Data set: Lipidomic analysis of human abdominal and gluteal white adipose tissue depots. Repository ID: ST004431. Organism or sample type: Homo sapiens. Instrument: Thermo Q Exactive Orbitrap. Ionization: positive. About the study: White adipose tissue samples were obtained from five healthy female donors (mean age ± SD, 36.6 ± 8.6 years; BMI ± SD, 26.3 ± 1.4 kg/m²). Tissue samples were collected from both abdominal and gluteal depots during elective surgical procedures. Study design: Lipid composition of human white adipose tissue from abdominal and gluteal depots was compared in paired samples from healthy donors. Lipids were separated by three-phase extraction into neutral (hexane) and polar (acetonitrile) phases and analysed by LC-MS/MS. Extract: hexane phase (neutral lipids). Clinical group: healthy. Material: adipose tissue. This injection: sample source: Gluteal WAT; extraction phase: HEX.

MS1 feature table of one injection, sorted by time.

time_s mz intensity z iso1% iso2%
1175 898.787 1.2e9 1 62 20
1175 794.725 5.8e8 1 53 16
1175 903.742 1.4e7 1 58 24
1175 549.489 8.7e6 1 41 10
1175 799.679 6.8e6 1 65 -
1175 573.489 4.5e6 1 48 -
1175 847.651 2.8e6 - - -
1175 881.763 2.6e6 - - -
1183 523.474 6.0e6 1 37 -
1183 599.505 2.4e6 1 49 -
1185 768.709 1.6e8 1 52 15
1185 855.741 3.6e6 1 56 -
1185 495.441 2.6e6 1 37 -
1185 919.719 1.9e6 - - -
1188 948.803 8.3e7 1 68 -
1188 884.772 1.2e7 - - -
1188 974.823 3.0e6 1 83 -
1188 773.669 2.8e6 1 47 -
1188 872.912 2.2e6 - - -
1188 953.758 2.2e6 - - -
1191 877.726 3.7e7 1 58 -
1191 872.684 1.3e7 1 51 -
1191 872.842 6.6e6 1 58 -
1191 873.705 6.6e6 - - -
1191 893.702 4.5e6 1 54 -
1191 872.658 4.3e6 - - -
1191 806.722 2.9e6 1 56 -
1193 910.787 1.5e7 1 64 -
1196 922.787 4.1e8 1 66 -
1196 927.742 9.9e6 1 67 -
1198 834.823 3.2e6 - - -
1198 886.877 2.1e6 - - -
1201 834.757 7.0e8 1 59 17
1201 886.787 3.5e8 1 60 21
1201 782.725 3.2e7 1 54 15
1201 839.711 2.0e7 1 59 18
1201 891.741 8.1e6 1 70 24
1201 535.473 2.5e6 - - -
1201 855.687 2.3e6 1 47 -
1201 780.709 2.2e6 1 58 -
